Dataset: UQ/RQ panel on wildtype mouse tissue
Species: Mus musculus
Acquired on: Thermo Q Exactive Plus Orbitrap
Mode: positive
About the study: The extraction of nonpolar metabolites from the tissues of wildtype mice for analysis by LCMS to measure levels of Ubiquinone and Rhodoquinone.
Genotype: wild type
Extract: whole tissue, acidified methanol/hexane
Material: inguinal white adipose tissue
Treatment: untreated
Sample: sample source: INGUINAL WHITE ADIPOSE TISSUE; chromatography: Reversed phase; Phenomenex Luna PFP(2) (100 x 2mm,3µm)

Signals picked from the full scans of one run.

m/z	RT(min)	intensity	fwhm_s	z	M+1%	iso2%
760.6	0.44	5.6e4	1	-	-	-
760.6	0.46	5.7e4	1	-	-	-
760.6	0.48	7.1e4	2	1	51	-
790.6	0.67	5.0e4	18	-	-	-
773.5	0.88	8.4e4	1	-	-	-
751.5	0.88	1.6e5	1	1	59	18
768.5	0.89	5.4e5	1	1	47	13
773.5	0.89	1.8e5	1	1	46	14
796.6	0.89	5.5e4	2	1	48	16
664.5	0.93	5.2e4	1	-	-	-
620.4	0.97	5.8e4	1	1	39	12
620.4	0.98	5.9e4	2	-	-	-
614.5	1.20	5.4e4	1	-	-	-
614.5	1.21	6.6e4	1	1	36	-
760.6	3.89	5.6e4	15	1	36	-
790.6	3.92	7.5e4	190	-	-	-
664.5	4.01	6.6e4	7	-	-	-
760.6	4.02	6.7e4	12	-	-	-
663.5	4.06	8.7e4	6	-	-	-
634.4	4.06	6.1e4	3	-	-	-
628.2	4.09	7.1e5	2	1	58	26
630.2	4.09	3.1e5	2	1	6	17
631.2	4.09	1.3e5	2	1	38	14
685.4	4.09	5.3e4	6	-	-	-
812.5	4.10	1.5e5	8	1	51	18
634.5	4.10	6.4e4	20	-	-	-
716.6	4.11	5.1e4	14	-	-	-
641.4	4.14	8.2e4	2	-	-	-
610.6	4.14	5.0e4	9	-	-	-
628.5	4.15	7.8e4	6	-	-	-
672.5	4.15	7.2e4	15	-	-	-
620.4	4.18	1.0e5	31	1	47	-
856.5	4.18	6.4e4	10	1	60	20
642.5	4.18	6.2e4	15	-	-	-
686.5	4.18	5.6e4	12	1	42	-
708.5	4.19	7.9e4	13	-	-	-
648.5	4.19	7.4e4	12	-	-	-
722.5	4.19	6.7e4	18	-	-	-
707.0	4.19	5.2e4	12	-	-	-
628.5	4.20	7.0e4	10	-	-	-
677.5	4.20	6.7e4	12	-	-	-
632.5	4.21	1.3e5	7	1	43	5
793.6	4.21	5.3e4	12	-	-	-
641.4	4.22	1.1e5	22	-	-	-
619.5	4.22	5.1e4	7	-	-	-
702.2	4.23	6.5e5	2	1	68	-
662.0	4.23	1.1e5	4	-	-	-
615.4	4.23	9.3e4	2	1	43	20
660.4	4.23	6.4e4	2	-	-	-
678.0	4.23	5.5e4	10	1	22	-
764.6	4.23	5.3e4	12	-	-	-
704.2	4.24	3.5e5	2	1	44	22
691.0	4.24	1.2e5	4	-	-	-
607.4	4.24	5.9e4	2	1	34	-
702.3	4.25	2.2e5	2	-	-	-
633.0	4.25	1.0e5	9	1	21	-
706.5	4.25	7.2e4	11	1	48	-
735.5	4.25	7.1e4	9	1	66	-
604.0	4.25	6.9e4	5	-	-	-
674.5	4.25	5.4e4	3	-	-	-
736.0	4.25	5.0e4	11	1	26	-
690.5	4.26	1.8e5	10	-	-	-
661.5	4.26	1.6e5	11	1	47	-
632.5	4.26	1.3e5	10	1	51	-
962.6	4.26	9.6e4	4	1	63	-
603.5	4.27	9.8e4	12	1	38	-
720.6	4.28	8.1e4	9	-	-	-
656.5	4.28	6.5e4	5	-	-	-
633.0	4.31	8.1e4	2	-	-	-
729.4	4.31	5.9e4	28	-	-	-
691.0	4.32	1.3e5	7	-	-	-
691.5	4.32	8.0e4	10	-	-	-
604.0	4.32	6.3e4	3	-	-	-
719.5	4.33	1.8e5	9	-	-	-
748.6	4.33	1.6e5	9	1	54	-
720.0	4.33	1.4e5	9	1	23	10
777.6	4.33	1.4e5	8	1	56	-
749.1	4.33	1.3e5	8	1	26	10
776.2	4.36	5.2e5	2	1	76	22
679.5	4.36	2.2e5	2	1	60	-
696.5	4.36	9.0e4	2	1	45	-
724.5	4.36	8.0e4	2	1	51	-
806.6	4.37	1.1e5	7	1	62	-
657.5	4.37	4.9e4	7	-	-	-
807.1	4.38	8.6e4	7	1	30	14
835.6	4.38	7.7e4	7	1	63	-
836.1	4.38	7.2e4	6	1	24	-
625.4	4.38	5.5e4	3	1	44	27
658.5	4.38	4.9e4	15	-	-	-
631.5	4.39	5.6e4	6	1	58	13
612.6	4.39	5.5e4	16	-	-	-
864.6	4.41	6.0e4	7	-	-	-
682.5	4.42	5.8e4	3	1	68	-
615.5	4.43	1.0e5	2	-	-	-
603.5	4.45	8.5e4	11	1	7	-
851.2	4.47	9.0e4	2	-	-	-
625.4	4.47	5.3e4	5	1	22	-
850.3	4.49	3.5e5	2	1	83	-
798.6	4.49	7.4e4	6	-	-	-
824.7	4.49	6.9e4	7	-	-	-
803.6	4.49	6.3e4	7	-	-	-
650.5	4.49	5.5e4	3	1	52	-
613.5	4.50	8.9e4	4	1	60	-
629.5	4.50	6.7e4	3	-	-	-
684.6	4.50	6.4e4	4	-	-	-
888.6	4.50	6.3e4	5	-	-	-
829.6	4.50	5.6e4	8	-	-	-
617.5	4.51	2.1e5	2	1	52	13
712.5	4.51	2.0e5	2	1	58	16
652.6	4.51	1.4e5	4	1	40	25
657.5	4.51	1.2e5	4	-	-	-
740.5	4.51	1.2e5	2	1	54	-
655.5	4.51	9.4e4	4	1	46	-
717.4	4.51	7.7e4	2	-	-	-
695.4	4.51	7.0e4	2	-	-	-
689.5	4.51	6.1e4	4	-	-	-
744.6	4.51	5.9e4	5	-	-	-
940.7	4.51	5.2e4	11	-	-	-
658.5	4.52	2.0e5	3	1	68	-
641.5	4.52	1.0e5	2	-	-	-
684.6	4.52	8.7e4	2	1	71	-
768.5	4.52	8.3e4	3	1	57	-
808.7	4.52	5.0e4	9	1	41	-
634.5	4.53	2.9e5	2	1	48	18
941.7	4.53	2.2e5	4	1	69	-
967.7	4.53	1.9e5	3	1	68	-
639.5	4.53	1.7e5	3	1	7	-
830.6	4.53	1.2e5	5	1	67	-
691.5	4.53	1.1e5	4	-	-	-
607.4	4.53	1.1e5	2	1	61	-
608.5	4.53	9.0e4	4	1	40	-
615.6	4.53	8.3e4	4	1	6	-
875.7	4.53	7.8e4	3	-	-	-
640.5	4.53	7.6e4	3	-	-	-
787.6	4.53	7.5e4	10	1	8	-
772.6	4.53	7.5e4	4	1	63	-
835.6	4.53	6.7e4	4	1	54	-
813.6	4.53	5.8e4	13	-	-	-
757.6	4.53	5.6e4	6	-	-	-
699.5	4.53	5.4e4	6	-	-	-
668.5	4.53	5.3e4	5	1	52	-
629.5	4.53	4.9e4	11	-	-	-
936.8	4.54	4.5e5	3	1	67	-
962.8	4.54	3.4e5	3	1	63	-
720.6	4.54	1.7e5	4	1	41	-
692.5	4.54	1.5e5	2	1	37	-
686.6	4.54	1.4e5	4	1	44	-
700.6	4.54	1.3e5	4	-	-	-
607.4	4.54	1.2e5	3	1	53	12
694.6	4.54	1.2e5	6	1	41	-
718.6	4.54	1.2e5	2	-	-	-
724.6	4.54	1.1e5	2	1	27	-
610.6	4.54	1.1e5	4	-	-	-
705.5	4.54	8.9e4	4	-	-	-
758.6	4.54	8.7e4	3	1	68	-
745.6	4.54	7.9e4	4	-	-	-
729.6	4.54	7.6e4	4	1	71	-
714.6	4.54	7.3e4	3	-	-	-
715.6	4.54	7.1e4	3	-	-	-
746.6	4.54	6.8e4	4	1	37	-
743.6	4.54	6.4e4	2	-	-	-
784.6	4.54	6.1e4	4	-	-	-
810.7	4.54	6.1e4	7	-	-	-
852.7	4.54	6.0e4	9	-	-	-
812.7	4.54	6.0e4	11	-	-	-
846.7	4.54	5.9e4	9	1	43	-
666.5	4.54	5.9e4	2	-	-	-
826.7	4.54	5.7e4	9	-	-	-
974.7	4.54	5.7e4	4	-	-	-
652.5	4.54	5.7e4	2	1	61	-
816.6	4.54	5.6e4	8	-	-	-
725.5	4.54	5.6e4	6	1	64	-
755.6	4.54	5.3e4	9	-	-	-
770.6	4.54	5.2e4	13	-	-	-
771.6	4.54	5.1e4	19	-	-	-
613.5	4.54	5.0e4	2	-	-	-
761.6	4.54	5.0e4	5	-	-	-
752.7	4.54	5.0e4	14	1	49	-
804.6	4.54	4.9e4	6	1	59	-
674.5	4.55	1.1e5	3	-	-	-
631.5	4.55	1.0e5	3	-	-	-
698.6	4.55	9.1e4	3	1	53	-
877.7	4.55	7.2e4	4	1	71	-
703.5	4.55	6.7e4	3	1	48	-
624.6	4.55	5.6e4	6	1	35	-
750.6	4.56	6.1e4	9	1	45	-
647.5	4.59	1.9e5	3	1	50	19
612.6	4.59	6.2e4	15	1	39	-
780.6	4.59	5.9e4	7	-	-	-
785.6	4.60	7.6e4	7	-	-	-
786.6	4.60	7.1e4	8	-	-	-
722.6	4.60	6.8e4	9	1	47	-
601.5	4.61	1.5e5	2	1	47	-
701.6	4.61	8.6e4	9	-	-	-
726.6	4.61	8.6e4	3	-	-	-
696.6	4.61	8.3e4	7	-	-	-
970.8	4.61	5.1e4	19	1	88	-
615.5	4.62	2.0e5	2	1	38	-
603.5	4.62	1.5e5	10	1	40	16
622.0	4.62	8.0e4	4	1	45	-
